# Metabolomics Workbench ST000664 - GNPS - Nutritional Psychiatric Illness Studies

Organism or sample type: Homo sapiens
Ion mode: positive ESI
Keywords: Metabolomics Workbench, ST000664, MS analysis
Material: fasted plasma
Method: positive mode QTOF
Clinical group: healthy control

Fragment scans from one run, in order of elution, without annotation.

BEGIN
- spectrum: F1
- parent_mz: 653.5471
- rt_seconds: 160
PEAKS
(59.0627, 154)
(337.0220, 60)
(393.0789, 81)
(459.3264, 37)
(469.1213, 30)
(469.1410, 31)
(525.1785, 133)
(579.3794, 28)
(581.2408, 494)
(581.2805, 50)
(633.4402, 30)
(635.2245, 60)
(637.3033, 999)
(653.5470, 899)
END

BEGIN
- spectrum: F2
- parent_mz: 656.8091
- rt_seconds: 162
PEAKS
(338.0305, 24)
(525.1812, 32)
(526.1900, 49)
(527.1860, 92)
(581.2451, 99)
(582.2434, 108)
(583.2486, 453)
(584.2507, 41)
(637.3031, 285)
(638.3066, 39)
(639.3103, 999)
(640.3118, 218)
(654.3279, 34)
(656.8087, 41)
END

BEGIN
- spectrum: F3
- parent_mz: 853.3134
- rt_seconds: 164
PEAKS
(217.0154, 235)
(659.2878, 544)
(853.3138, 999)
END

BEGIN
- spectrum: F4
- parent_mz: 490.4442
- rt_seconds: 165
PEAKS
(100.1119, 26)
(295.1952, 290)
(296.1981, 480)
(313.2057, 55)
(314.2063, 86)
(339.2217, 24)
(369.2280, 36)
(370.2386, 101)
(429.2513, 110)
(430.2554, 999)
(431.2553, 21)
(455.3342, 21)
(490.4412, 77)
END

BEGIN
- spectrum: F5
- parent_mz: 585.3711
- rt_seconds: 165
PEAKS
(116.9669, 94)
(116.9765, 47)
(133.0837, 92)
(177.1082, 250)
(195.0365, 999)
(196.0268, 41)
(197.0388, 61)
(371.2190, 125)
(371.2413, 84)
(372.2311, 251)
(511.2115, 98)
(532.4613, 167)
(550.4374, 136)
(585.3672, 88)
END

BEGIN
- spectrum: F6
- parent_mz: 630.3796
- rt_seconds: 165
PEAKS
(100.1124, 130)
(119.0842, 162)
(238.9990, 55)
(240.0064, 35)
(261.1090, 22)
(263.1287, 84)
(281.0530, 23)
(355.0832, 29)
(371.1007, 30)
(397.2130, 34)
(531.2698, 521)
(532.2643, 24)
(595.1242, 67)
(630.3806, 999)
END

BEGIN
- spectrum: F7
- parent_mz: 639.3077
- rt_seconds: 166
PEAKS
(295.1927, 12)
(337.0250, 35)
(338.0251, 20)
(339.0298, 22)
(394.0930, 30)
(395.0949, 20)
(471.1255, 21)
(526.1837, 39)
(526.2127, 16)
(527.1852, 114)
(582.2482, 129)
(583.2463, 451)
(637.2784, 13)
(639.3104, 999)
END

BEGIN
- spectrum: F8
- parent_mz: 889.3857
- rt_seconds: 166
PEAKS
(59.0629, 101)
(195.0353, 336)
(253.0886, 999)
(695.3546, 246)
(775.3619, 24)
(889.3932, 218)
END

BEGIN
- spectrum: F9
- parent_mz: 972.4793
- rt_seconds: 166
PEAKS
(525.1840, 35)
(581.2422, 182)
(637.3044, 999)
(654.3336, 192)
(972.4799, 136)
END

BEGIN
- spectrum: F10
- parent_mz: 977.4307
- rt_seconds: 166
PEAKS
(637.3088, 110)
(659.2861, 999)
(660.3035, 32)
(661.3121, 192)
(718.9810, 50)
(977.4171, 382)
END

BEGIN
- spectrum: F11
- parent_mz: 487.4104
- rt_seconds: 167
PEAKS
(59.0630, 169)
(195.0361, 34)
(217.0262, 36)
(295.1946, 620)
(369.2346, 71)
(369.2549, 24)
(369.2711, 95)
(427.0062, 165)
(427.1920, 300)
(429.2535, 999)
(432.2248, 26)
(451.2163, 78)
(487.4061, 688)
END

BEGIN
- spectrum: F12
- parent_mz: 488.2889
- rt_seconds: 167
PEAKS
(295.1919, 678)
(295.2226, 23)
(296.1982, 39)
(313.2102, 115)
(368.2621, 34)
(369.2250, 118)
(369.2402, 59)
(429.2506, 999)
(430.2564, 102)
(452.2296, 43)
END

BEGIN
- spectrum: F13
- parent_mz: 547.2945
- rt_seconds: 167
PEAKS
(217.0175, 999)
(295.1913, 36)
(353.2757, 62)
(427.0070, 43)
(487.0459, 21)
(488.2733, 30)
(547.2950, 189)
END

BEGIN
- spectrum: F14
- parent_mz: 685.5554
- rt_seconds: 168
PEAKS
(353.2668, 604)
(354.2685, 999)
(355.2740, 708)
(412.3126, 70)
(551.5089, 21)
(650.5357, 38)
(668.5381, 52)
(685.5529, 149)
END

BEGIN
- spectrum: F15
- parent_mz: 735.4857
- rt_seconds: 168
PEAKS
(295.1933, 238)
(313.2087, 55)
(353.2724, 14)
(369.2306, 127)
(387.2420, 130)
(405.1940, 37)
(405.2120, 79)
(461.2799, 13)
(607.4621, 165)
(625.4742, 315)
(662.4487, 22)
(673.2755, 10)
(699.5074, 407)
(735.4822, 999)
END

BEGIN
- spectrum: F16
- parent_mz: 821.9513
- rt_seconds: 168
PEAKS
(295.1910, 54)
(491.3403, 140)
(491.4232, 234)
(515.9500, 96)
(581.2382, 76)
(581.2645, 76)
(637.2928, 361)
(637.3155, 365)
(638.3035, 106)
(654.3413, 81)
(656.7760, 54)
(656.7988, 40)
(659.2896, 999)
END

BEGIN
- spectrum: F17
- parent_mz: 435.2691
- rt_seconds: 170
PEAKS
(104.9910, 109)
(301.2109, 62)
(314.9811, 21)
(353.2634, 999)
(375.2471, 237)
(417.3371, 25)
(435.2680, 214)
END

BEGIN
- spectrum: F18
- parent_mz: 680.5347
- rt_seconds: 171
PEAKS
(239.2345, 182)
(313.2686, 619)
(314.2767, 681)
(315.2782, 386)
(331.2826, 657)
(332.2879, 943)
(333.2894, 626)
(348.3124, 240)
(349.3163, 519)
(350.2568, 973)
(350.3172, 355)
(515.3984, 819)
(551.3196, 220)
(663.4528, 999)
END

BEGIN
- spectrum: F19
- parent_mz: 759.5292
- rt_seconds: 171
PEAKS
(295.1935, 260)
(313.2054, 45)
(369.2324, 118)
(387.2401, 54)
(429.2522, 999)
(607.4618, 71)
(625.4644, 102)
(699.5020, 382)
(759.5262, 879)
END

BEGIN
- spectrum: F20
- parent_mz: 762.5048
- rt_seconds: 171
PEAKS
(295.1945, 170)
(313.2027, 46)
(369.2292, 77)
(387.2358, 54)
(388.2482, 31)
(430.2419, 29)
(431.2507, 44)
(432.2251, 606)
(625.4808, 42)
(699.4994, 47)
(699.5331, 29)
(700.5069, 160)
(702.5042, 34)
(762.5024, 999)
END

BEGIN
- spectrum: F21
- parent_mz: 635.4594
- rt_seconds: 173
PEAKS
(59.0633, 32)
(195.0340, 17)
(337.2126, 12)
(353.2003, 18)
(353.2700, 12)
(355.2173, 161)
(373.2165, 20)
(383.3142, 18)
(441.3057, 13)
(441.3430, 11)
(553.2455, 18)
(553.2585, 13)
(553.3003, 14)
(635.4595, 999)
END

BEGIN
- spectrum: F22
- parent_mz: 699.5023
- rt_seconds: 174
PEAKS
(199.1688, 328)
(295.2012, 867)
(369.2398, 999)
(387.2430, 645)
(429.2578, 220)
(579.5458, 425)
(607.4559, 472)
(625.4699, 309)
(639.2407, 268)
(639.3116, 268)
(639.3542, 230)
(639.4267, 676)
(639.5056, 255)
(663.4443, 195)
END

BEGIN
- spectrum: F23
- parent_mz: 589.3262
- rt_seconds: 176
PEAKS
(59.0624, 233)
(195.0373, 6)
(201.0449, 41)
(395.0705, 102)
(485.2049, 6)
(553.2123, 7)
(572.4877, 12)
(587.4456, 7)
(589.3235, 999)
END

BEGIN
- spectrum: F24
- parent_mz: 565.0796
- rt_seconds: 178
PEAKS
(116.9682, 51)
(195.0370, 232)
(268.9438, 25)
(311.0014, 48)
(329.0070, 124)
(353.0376, 20)
(371.0524, 999)
(565.0823, 59)
END

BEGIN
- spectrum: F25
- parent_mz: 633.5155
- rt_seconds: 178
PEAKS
(59.0631, 329)
(99.0899, 11)
(100.1110, 34)
(116.9683, 61)
(119.1073, 25)
(195.0362, 242)
(321.1956, 61)
(333.0597, 21)
(353.1963, 340)
(511.9122, 51)
(616.4517, 84)
(633.5220, 999)
END

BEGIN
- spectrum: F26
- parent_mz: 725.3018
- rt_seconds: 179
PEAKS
(116.9658, 99)
(195.0349, 999)
(426.9937, 32)
(427.0159, 110)
(457.2245, 39)
(603.0200, 187)
(603.0659, 34)
(621.0206, 38)
(621.0449, 156)
(663.2261, 47)
(665.1538, 106)
(680.9176, 36)
(681.3872, 48)
(725.3000, 197)
END

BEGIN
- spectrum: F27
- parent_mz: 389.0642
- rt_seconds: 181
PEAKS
(116.9679, 304)
(134.9781, 42)
(195.0357, 999)
(371.0539, 216)
(389.0656, 71)
END

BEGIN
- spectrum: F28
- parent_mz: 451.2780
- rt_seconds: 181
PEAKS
(59.0630, 333)
(195.0359, 135)
(195.0501, 60)
(232.9869, 44)
(304.8642, 96)
(330.9161, 45)
(330.9544, 61)
(380.2759, 48)
(390.9713, 263)
(408.9745, 62)
(415.3574, 50)
(416.3598, 150)
(433.3680, 159)
(451.2819, 999)
END

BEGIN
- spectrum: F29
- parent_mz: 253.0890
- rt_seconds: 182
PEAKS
(59.0625, 306)
(88.9372, 28)
(114.9526, 21)
(116.9679, 663)
(134.9795, 47)
(152.9892, 35)
(195.0363, 999)
(253.0892, 111)
END

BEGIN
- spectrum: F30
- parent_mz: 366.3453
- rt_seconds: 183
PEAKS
(59.0625, 999)
(88.0818, 66)
(261.9935, 25)
(263.0225, 25)
(279.0996, 472)
END

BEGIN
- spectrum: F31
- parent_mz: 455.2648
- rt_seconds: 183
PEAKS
(149.0271, 31)
(151.1209, 57)
(195.0349, 32)
(232.9860, 59)
(321.2090, 999)
(335.0702, 38)
(335.2232, 104)
(339.2280, 55)
(353.2349, 29)
(392.3532, 41)
(395.2482, 271)
(397.3271, 82)
(419.3847, 32)
(455.2715, 820)
END

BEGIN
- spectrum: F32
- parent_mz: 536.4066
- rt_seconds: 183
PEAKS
(100.1093, 35)
(104.1073, 40)
(125.0022, 32)
(184.0878, 31)
(195.0358, 56)
(281.0453, 48)
(281.0581, 106)
(389.0484, 51)
(399.0446, 35)
(478.2068, 95)
(503.1127, 71)
(519.1176, 105)
(519.1569, 66)
(536.4020, 999)
END

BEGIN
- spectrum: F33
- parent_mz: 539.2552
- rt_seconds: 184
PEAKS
(104.1083, 73)
(159.0824, 677)
(195.0342, 999)
(223.1702, 641)
(371.0522, 827)
(374.9813, 416)
(477.2444, 312)
(479.2428, 157)
(522.4131, 654)
(539.2578, 498)
END

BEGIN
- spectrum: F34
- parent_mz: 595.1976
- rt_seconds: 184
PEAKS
(59.0631, 444)
(401.1885, 640)
(401.2087, 394)
(405.3791, 192)
(435.3211, 133)
(489.1665, 141)
(506.4342, 143)
(541.4641, 148)
(542.4671, 334)
(560.4610, 795)
(560.4849, 334)
(577.4628, 153)
(578.4932, 856)
(595.1970, 999)
END

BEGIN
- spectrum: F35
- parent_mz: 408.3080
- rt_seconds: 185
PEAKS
(81.0192, 134)
(150.0878, 53)
(164.1048, 61)
(178.1210, 79)
(192.1352, 62)
(206.1517, 84)
(220.1667, 53)
(221.1739, 758)
(248.1611, 68)
(250.1772, 999)
(266.1726, 380)
(362.3039, 212)
(406.2916, 184)
(408.3068, 824)
END

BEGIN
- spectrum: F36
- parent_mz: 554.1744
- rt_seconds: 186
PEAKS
(73.0480, 35)
(207.0336, 107)
(223.0628, 303)
(266.9993, 243)
(281.0512, 260)
(285.0147, 32)
(297.0822, 66)
(341.0201, 35)
(355.0701, 774)
(371.1004, 999)
(445.1139, 39)
(519.1461, 40)
(537.1443, 68)
(554.1738, 200)
END

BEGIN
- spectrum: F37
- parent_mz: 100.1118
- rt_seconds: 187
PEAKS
(53.0404, 49)
(55.0570, 999)
(83.0871, 705)
(100.1140, 512)
END

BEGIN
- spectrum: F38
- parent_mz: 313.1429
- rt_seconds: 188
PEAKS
(59.0617, 22)
(65.0411, 24)
(91.0573, 697)
(119.0896, 48)
(149.0212, 999)
(205.0879, 209)
(239.0800, 68)
(267.1426, 72)
(295.1876, 100)
(313.1399, 251)
END

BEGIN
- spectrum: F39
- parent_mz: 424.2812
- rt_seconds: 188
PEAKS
(96.9920, 62)
(149.0213, 53)
(166.0622, 24)
(194.1012, 48)
(237.1486, 424)
(239.1373, 35)
(239.1511, 93)
(266.1528, 244)
(303.9088, 24)
(319.9657, 25)
(407.3301, 128)
(407.3966, 28)
(422.2668, 258)
(424.2793, 999)
END

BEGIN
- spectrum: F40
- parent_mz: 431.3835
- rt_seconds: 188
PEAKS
(116.9669, 199)
(134.9840, 33)
(163.1488, 23)
(173.1343, 35)
(195.0358, 720)
(228.1950, 38)
(228.2036, 39)
(237.0825, 999)
(244.1920, 104)
(244.2478, 28)
(321.2072, 168)
(373.0697, 28)
(395.2354, 28)
(431.3861, 495)
END

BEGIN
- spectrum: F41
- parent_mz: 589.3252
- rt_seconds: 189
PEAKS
(59.0627, 271)
(193.1595, 9)
(195.0304, 21)
(195.0389, 6)
(201.0440, 130)
(201.0661, 6)
(395.0748, 241)
(395.1031, 10)
(515.2289, 19)
(529.2139, 19)
(529.2617, 58)
(572.4945, 25)
(589.3254, 999)
END

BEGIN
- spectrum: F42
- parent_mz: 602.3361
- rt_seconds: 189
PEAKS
(81.0196, 64)
(192.1380, 44)
(206.1509, 46)
(217.0168, 345)
(221.1742, 363)
(250.1766, 449)
(266.1681, 213)
(362.3038, 129)
(380.3037, 36)
(406.2937, 142)
(408.3128, 999)
(408.3529, 37)
(540.1814, 74)
(602.3297, 364)
END

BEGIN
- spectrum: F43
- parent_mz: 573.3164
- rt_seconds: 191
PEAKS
(119.0844, 85)
(133.1015, 61)
(161.1350, 300)
(195.0339, 460)
(217.0172, 999)
(263.1336, 91)
(379.2805, 311)
(411.0529, 69)
(411.1757, 67)
(425.3315, 53)
(439.2473, 54)
(511.1530, 135)
(556.3967, 48)
(573.3234, 656)
END

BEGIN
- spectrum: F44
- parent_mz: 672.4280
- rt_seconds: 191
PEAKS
(100.1073, 29)
(133.1025, 87)
(161.1301, 113)
(195.0361, 107)
(411.1789, 27)
(459.2830, 53)
(559.0590, 34)
(559.0822, 25)
(573.3161, 341)
(577.0763, 38)
(577.1221, 26)
(655.4984, 34)
(655.5128, 27)
(672.4207, 999)
END

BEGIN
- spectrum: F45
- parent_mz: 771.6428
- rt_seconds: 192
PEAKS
(59.0627, 74)
(195.0363, 999)
(317.2726, 136)
(415.2176, 143)
(417.2856, 117)
(427.0043, 264)
(577.3510, 368)
(577.4680, 230)
(651.4144, 245)
(667.3181, 50)
(711.3592, 256)
(771.6505, 603)
END

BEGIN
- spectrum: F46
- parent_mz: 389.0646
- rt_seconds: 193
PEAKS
(116.9683, 312)
(134.9784, 58)
(195.0354, 999)
(371.0529, 195)
(389.0659, 79)
END

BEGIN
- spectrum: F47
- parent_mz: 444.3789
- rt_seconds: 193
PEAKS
(59.0622, 445)
(83.0872, 22)
(100.1120, 264)
(250.1899, 76)
(309.2144, 133)
(310.2155, 304)
(324.2227, 93)
(328.2261, 43)
(342.2357, 52)
(383.2596, 31)
(384.2485, 100)
(384.2715, 24)
(409.3685, 32)
(444.3845, 999)
END

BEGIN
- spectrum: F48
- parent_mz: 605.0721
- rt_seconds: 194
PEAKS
(195.0356, 25)
(217.0176, 999)
(411.0453, 762)
(441.3020, 24)
(545.2339, 52)
(605.0760, 156)
END

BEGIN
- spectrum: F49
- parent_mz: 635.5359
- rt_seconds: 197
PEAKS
(59.0625, 134)
(195.0366, 40)
(232.9828, 43)
(309.2008, 45)
(329.2487, 331)
(351.3123, 69)
(355.2138, 190)
(441.3073, 30)
(515.2250, 26)
(517.2515, 279)
(575.2952, 66)
(575.3193, 63)
(615.2162, 28)
(635.5319, 999)
END

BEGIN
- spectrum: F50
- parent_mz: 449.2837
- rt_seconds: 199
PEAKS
(59.0644, 28)
(104.9937, 139)
(167.1078, 21)
(195.0394, 34)
(307.2482, 25)
(315.2200, 29)
(315.2343, 28)
(367.2816, 999)
(372.0972, 31)
(389.2609, 232)
(389.2807, 39)
(449.2852, 281)
END

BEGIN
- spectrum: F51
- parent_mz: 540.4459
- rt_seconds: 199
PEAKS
(177.1068, 147)
(195.0368, 757)
(196.0391, 294)
(253.1086, 203)
(253.1231, 144)
(327.2050, 559)
(346.3326, 193)
(372.9647, 150)
(420.2088, 213)
(469.3976, 309)
(505.4268, 219)
(523.4057, 551)
(523.4354, 415)
(540.4494, 999)
END

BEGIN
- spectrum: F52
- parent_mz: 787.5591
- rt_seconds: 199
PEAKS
(184.0746, 60)
(309.2060, 221)
(327.2090, 68)
(383.2460, 144)
(401.2594, 60)
(402.1953, 66)
(443.2654, 999)
(593.4842, 102)
(607.5045, 71)
(667.5123, 343)
(668.5075, 62)
(727.4277, 106)
(727.5330, 260)
(787.5609, 843)
END

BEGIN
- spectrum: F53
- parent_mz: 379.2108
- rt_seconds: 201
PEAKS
(57.0817, 64)
(101.0557, 172)
(149.0220, 993)
(154.9301, 106)
(185.1155, 232)
(185.1664, 174)
(214.9516, 907)
(217.0117, 942)
(256.9720, 103)
(258.9867, 69)
(279.0959, 285)
(280.1033, 999)
(356.2333, 80)
(379.2100, 914)
END

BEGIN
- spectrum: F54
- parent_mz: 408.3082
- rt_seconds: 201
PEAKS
(81.0189, 168)
(150.0892, 61)
(164.1046, 69)
(178.1225, 95)
(192.1362, 61)
(206.1516, 105)
(220.1653, 109)
(221.1747, 787)
(248.1617, 57)
(250.1777, 999)
(266.1727, 250)
(294.1711, 59)
(362.3051, 222)
(408.3075, 524)
END

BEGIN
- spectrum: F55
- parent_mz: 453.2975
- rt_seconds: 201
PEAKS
(97.0986, 52)
(217.0203, 402)
(239.1398, 41)
(239.1570, 117)
(240.1548, 122)
(259.0651, 999)
(259.0840, 201)
(259.2241, 42)
(327.2867, 558)
(418.3551, 107)
(435.2962, 219)
(436.3658, 165)
(436.3938, 206)
(453.3039, 762)
END

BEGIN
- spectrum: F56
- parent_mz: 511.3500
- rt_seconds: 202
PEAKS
(59.0642, 97)
(195.0302, 48)
(217.0158, 63)
(304.8516, 45)
(306.8754, 165)
(306.9040, 30)
(317.1800, 115)
(331.2191, 62)
(390.9757, 322)
(450.9912, 146)
(511.3560, 999)
END

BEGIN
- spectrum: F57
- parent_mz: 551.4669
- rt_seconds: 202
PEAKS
(164.9219, 95)
(217.0148, 600)
(220.1656, 55)
(235.2069, 170)
(357.2089, 210)
(357.2729, 210)
(357.2969, 70)
(357.3183, 210)
(491.2118, 82)
(497.4294, 330)
(497.4483, 82)
(533.4451, 171)
(533.4662, 684)
(551.4688, 999)
END

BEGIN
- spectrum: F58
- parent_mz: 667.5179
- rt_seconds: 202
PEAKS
(195.0332, 267)
(309.2197, 187)
(323.2238, 662)
(323.2368, 115)
(383.2568, 83)
(469.2498, 184)
(473.3607, 370)
(563.2358, 353)
(563.2790, 101)
(607.4648, 157)
(607.4830, 105)
(607.5107, 307)
(650.4019, 325)
(667.5167, 999)
END

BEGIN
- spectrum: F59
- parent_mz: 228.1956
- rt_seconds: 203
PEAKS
(55.0564, 117)
(67.0557, 169)
(81.0706, 153)
(83.0868, 78)
(95.0866, 263)
(97.1004, 50)
(109.1003, 126)
(133.1024, 80)
(147.1146, 74)
(151.1465, 55)
(175.1468, 302)
(193.1587, 239)
(211.1664, 234)
(228.1934, 999)
END

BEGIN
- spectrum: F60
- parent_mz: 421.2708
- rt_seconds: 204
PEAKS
(105.0037, 98)
(112.9977, 223)
(154.9372, 68)
(169.0259, 999)
(198.9592, 58)
(253.2555, 87)
(256.9604, 131)
(256.9992, 473)
(275.0112, 227)
(319.0006, 110)
(330.1667, 50)
(338.9915, 75)
(361.0453, 104)
(421.2749, 555)
END

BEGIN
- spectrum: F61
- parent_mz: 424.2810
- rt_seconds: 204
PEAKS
(96.9934, 72)
(149.0253, 152)
(222.1216, 68)
(237.1497, 786)
(239.1364, 42)
(239.1443, 95)
(239.1616, 98)
(266.1555, 235)
(323.2137, 98)
(323.2307, 309)
(341.2337, 67)
(378.2871, 53)
(407.3406, 192)
(424.2811, 999)
END

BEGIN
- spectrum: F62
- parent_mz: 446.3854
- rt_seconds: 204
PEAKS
(59.0621, 449)
(60.0608, 104)
(60.0673, 42)
(155.1006, 38)
(281.2389, 26)
(281.2531, 65)
(299.2652, 53)
(309.2001, 122)
(405.3036, 62)
(411.3524, 109)
(411.3877, 23)
(429.3098, 48)
(429.3961, 32)
(446.3853, 999)
END

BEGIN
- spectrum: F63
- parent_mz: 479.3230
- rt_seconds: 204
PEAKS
(59.0625, 544)
(195.0307, 24)
(195.0404, 43)
(217.0356, 39)
(314.9744, 31)
(314.9869, 16)
(397.0017, 70)
(443.3494, 74)
(479.3268, 999)
END

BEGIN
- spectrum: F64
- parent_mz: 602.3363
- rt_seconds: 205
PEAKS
(195.0384, 110)
(206.1488, 121)
(216.1342, 44)
(217.0177, 875)
(220.1718, 88)
(221.1745, 521)
(250.1768, 524)
(266.1708, 259)
(266.1928, 48)
(362.2972, 321)
(408.3074, 999)
(482.2117, 239)
(584.4665, 72)
(602.3353, 711)
END

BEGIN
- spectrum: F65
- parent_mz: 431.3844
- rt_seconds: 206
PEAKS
(116.9672, 186)
(161.0364, 20)
(173.1407, 26)
(195.0363, 920)
(228.2023, 27)
(237.0827, 999)
(244.1965, 26)
(371.2314, 31)
(413.3285, 58)
(431.3849, 197)
END

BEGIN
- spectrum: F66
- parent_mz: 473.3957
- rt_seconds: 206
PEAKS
(59.0635, 50)
(88.0763, 884)
(116.9673, 175)
(134.9750, 63)
(195.0370, 692)
(237.0808, 134)
(279.0941, 603)
(279.1164, 44)
(292.9981, 34)
(293.1841, 34)
(353.2220, 193)
(413.2495, 44)
(413.2911, 40)
(473.3901, 999)
END

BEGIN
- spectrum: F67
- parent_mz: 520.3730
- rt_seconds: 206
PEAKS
(88.0760, 155)
(100.1135, 250)
(157.0984, 22)
(184.0698, 112)
(184.0877, 60)
(449.3904, 75)
(503.2946, 139)
(503.3177, 179)
(503.3754, 60)
(503.4007, 120)
(520.3734, 999)
END

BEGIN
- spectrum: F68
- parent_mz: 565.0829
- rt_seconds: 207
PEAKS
(116.9669, 44)
(195.0360, 298)
(268.9497, 45)
(310.9977, 64)
(329.0093, 123)
(353.0384, 39)
(371.0534, 999)
(565.0811, 83)
END

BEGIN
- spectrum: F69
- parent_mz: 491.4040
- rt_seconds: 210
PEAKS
(59.0623, 218)
(100.1124, 144)
(101.1184, 54)
(195.0369, 132)
(323.0994, 56)
(409.2981, 153)
(431.1840, 77)
(431.2425, 999)
(432.2725, 116)
(435.2347, 65)
(474.1237, 94)
(474.3101, 88)
(474.3433, 94)
(474.3549, 81)
END

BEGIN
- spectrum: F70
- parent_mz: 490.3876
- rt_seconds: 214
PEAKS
(59.0606, 25)
(83.0840, 112)
(100.1127, 960)
(195.0383, 95)
(196.0566, 23)
(296.2846, 56)
(430.2458, 51)
(455.3163, 245)
(490.3917, 999)
END

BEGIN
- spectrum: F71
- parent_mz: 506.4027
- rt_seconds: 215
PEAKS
(57.0366, 60)
(113.0614, 61)
(267.2649, 59)
(312.3237, 139)
(341.3028, 853)
(355.2859, 64)
(359.3037, 58)
(359.3152, 199)
(397.3295, 999)
(465.2955, 245)
(471.2578, 68)
(471.3717, 665)
(489.3775, 254)
(506.4055, 345)
END

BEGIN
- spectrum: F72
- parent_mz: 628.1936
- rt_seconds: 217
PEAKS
(207.0303, 64)
(223.0639, 260)
(267.0008, 174)
(281.0518, 206)
(297.0837, 89)
(341.0158, 155)
(355.0704, 986)
(371.1012, 999)
(429.0920, 153)
(435.3783, 407)
(445.1170, 297)
(593.1500, 75)
(611.4700, 47)
(628.1938, 497)
END

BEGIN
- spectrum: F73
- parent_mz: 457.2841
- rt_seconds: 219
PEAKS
(232.9814, 22)
(314.9872, 54)
(323.2256, 999)
(341.2362, 124)
(396.9875, 58)
(397.2600, 139)
(457.2846, 589)
END

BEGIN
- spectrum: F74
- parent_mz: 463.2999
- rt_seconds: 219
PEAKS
(104.9916, 151)
(195.0360, 48)
(272.9677, 38)
(342.0174, 78)
(381.2973, 999)
(403.2711, 77)
(403.2819, 77)
(430.1121, 80)
(446.1329, 98)
(463.2985, 424)
END

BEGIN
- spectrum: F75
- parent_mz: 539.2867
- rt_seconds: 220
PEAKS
(195.0391, 67)
(213.0019, 49)
(371.0554, 22)
(381.2995, 37)
(405.2134, 66)
(405.2299, 79)
(405.2511, 23)
(479.2637, 999)
(539.2932, 166)
END

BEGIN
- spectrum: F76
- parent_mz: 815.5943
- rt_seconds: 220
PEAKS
(323.2254, 227)
(341.2266, 35)
(397.2649, 113)
(415.2717, 57)
(457.2816, 999)
(621.5007, 32)
(663.5206, 36)
(663.5497, 42)
(681.5189, 44)
(681.5432, 45)
(755.5633, 383)
(815.5842, 805)
END

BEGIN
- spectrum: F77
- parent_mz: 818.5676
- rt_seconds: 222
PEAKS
(323.2247, 196)
(341.2345, 28)
(397.2603, 63)
(415.2743, 18)
(458.2842, 17)
(459.2852, 21)
(460.2569, 720)
(478.2645, 20)
(663.5189, 22)
(681.5373, 21)
(755.5677, 46)
(756.5693, 66)
(758.5775, 16)
(818.5641, 999)
END

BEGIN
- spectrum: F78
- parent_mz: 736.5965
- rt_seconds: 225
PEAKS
(323.2250, 79)
(341.3035, 128)
(342.3081, 153)
(343.3121, 77)
(359.3138, 133)
(360.3185, 197)
(361.3217, 115)
(376.3413, 70)
(377.3458, 105)
(378.2897, 999)
(378.3450, 73)
(415.2742, 64)
(557.4439, 807)
(736.5985, 116)
END

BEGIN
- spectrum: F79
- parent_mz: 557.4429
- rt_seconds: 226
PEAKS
(131.0024, 39)
(223.0499, 60)
(245.1598, 111)
(323.2254, 290)
(341.2343, 36)
(341.3059, 51)
(378.2894, 999)
(378.7900, 47)
(397.2623, 23)
(415.2726, 157)
(557.4434, 574)
END

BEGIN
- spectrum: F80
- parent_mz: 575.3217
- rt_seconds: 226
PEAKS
(217.0184, 999)
(381.2918, 85)
(381.3119, 31)
(558.4512, 50)
(575.3271, 234)
END

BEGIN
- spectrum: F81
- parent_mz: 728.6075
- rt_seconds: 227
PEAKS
(237.1741, 125)
(289.1635, 132)
(307.2479, 112)
(341.3050, 78)
(370.1979, 581)
(370.2403, 109)
(370.2993, 999)
(370.8031, 143)
(399.2784, 150)
(399.2992, 326)
(549.3399, 213)
(549.4543, 958)
(549.9683, 133)
(728.6079, 153)
END

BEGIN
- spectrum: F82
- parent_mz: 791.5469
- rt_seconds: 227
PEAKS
(323.2255, 188)
(341.2344, 27)
(397.2625, 86)
(415.2741, 88)
(433.2371, 88)
(489.3177, 13)
(663.5222, 138)
(681.5358, 205)
(755.5667, 349)
(791.5472, 999)
END

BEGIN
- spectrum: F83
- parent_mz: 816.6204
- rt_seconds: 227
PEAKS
(323.2278, 349)
(324.2287, 278)
(341.2379, 48)
(397.2633, 110)
(398.2677, 108)
(415.2742, 52)
(416.2757, 71)
(457.2841, 896)
(458.2870, 999)
(576.4146, 44)
(664.5266, 167)
(682.5350, 206)
(755.5665, 70)
(756.5729, 705)
END

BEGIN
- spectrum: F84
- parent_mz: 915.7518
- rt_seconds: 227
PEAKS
(323.2289, 23)
(378.2891, 588)
(378.7907, 34)
(557.2480, 28)
(557.4434, 999)
(557.9448, 92)
(736.5978, 208)
(737.0968, 30)
(915.7473, 20)
END

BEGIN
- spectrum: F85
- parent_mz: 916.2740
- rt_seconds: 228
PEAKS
(323.2282, 24)
(378.2884, 567)
(378.7899, 347)
(415.2747, 24)
(557.4417, 705)
(557.9429, 999)
(558.4506, 59)
(736.5941, 96)
(737.0975, 312)
(737.6074, 21)
END

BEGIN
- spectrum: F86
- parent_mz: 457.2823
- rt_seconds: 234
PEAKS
(232.9825, 36)
(250.9920, 21)
(293.0011, 23)
(307.2275, 24)
(314.9836, 56)
(323.2254, 999)
(341.2354, 151)
(396.9911, 115)
(397.2639, 158)
(457.2828, 891)
END

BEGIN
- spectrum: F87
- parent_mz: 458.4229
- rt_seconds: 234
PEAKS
(83.0894, 28)
(100.1122, 289)
(315.1701, 76)
(315.9978, 58)
(323.2112, 68)
(323.2260, 332)
(324.2293, 999)
(341.2416, 63)
(342.2423, 172)
(397.2601, 62)
(398.2753, 226)
(423.3351, 32)
(441.3189, 52)
(441.3902, 39)
END

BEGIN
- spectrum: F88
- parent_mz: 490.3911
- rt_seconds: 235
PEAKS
(83.0865, 62)
(100.1135, 623)
(195.0441, 70)
(196.0404, 23)
(238.0899, 56)
(296.0599, 29)
(296.1371, 38)
(296.3253, 57)
(395.2578, 44)
(455.3177, 142)
(455.3433, 24)
(473.2812, 63)
(473.2961, 24)
(490.3912, 999)
END

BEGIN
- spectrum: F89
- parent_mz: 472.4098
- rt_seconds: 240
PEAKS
(59.0627, 496)
(205.9943, 38)
(315.1849, 29)
(338.2020, 155)
(341.2995, 92)
(409.3919, 60)
(412.2478, 54)
(413.2751, 87)
(437.3556, 41)
(437.3964, 35)
(454.2411, 35)
(455.2586, 92)
(455.3366, 28)
(472.4088, 999)
END

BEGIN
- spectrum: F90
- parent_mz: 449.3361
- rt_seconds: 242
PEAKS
(59.0628, 935)
(116.9690, 30)
(195.0312, 64)
(253.0915, 35)
(255.0070, 85)
(272.9717, 36)
(381.2959, 32)
(388.9734, 33)
(404.9655, 22)
(405.0320, 85)
(414.3029, 45)
(414.3341, 101)
(431.0248, 153)
(449.3365, 999)
END

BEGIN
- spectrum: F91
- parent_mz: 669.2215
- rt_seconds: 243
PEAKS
(59.0631, 194)
(184.0772, 14)
(195.0336, 47)
(355.8722, 25)
(380.8909, 20)
(471.2548, 29)
(542.4691, 16)
(548.9706, 16)
(586.2137, 16)
(617.9940, 50)
(669.2197, 999)
END
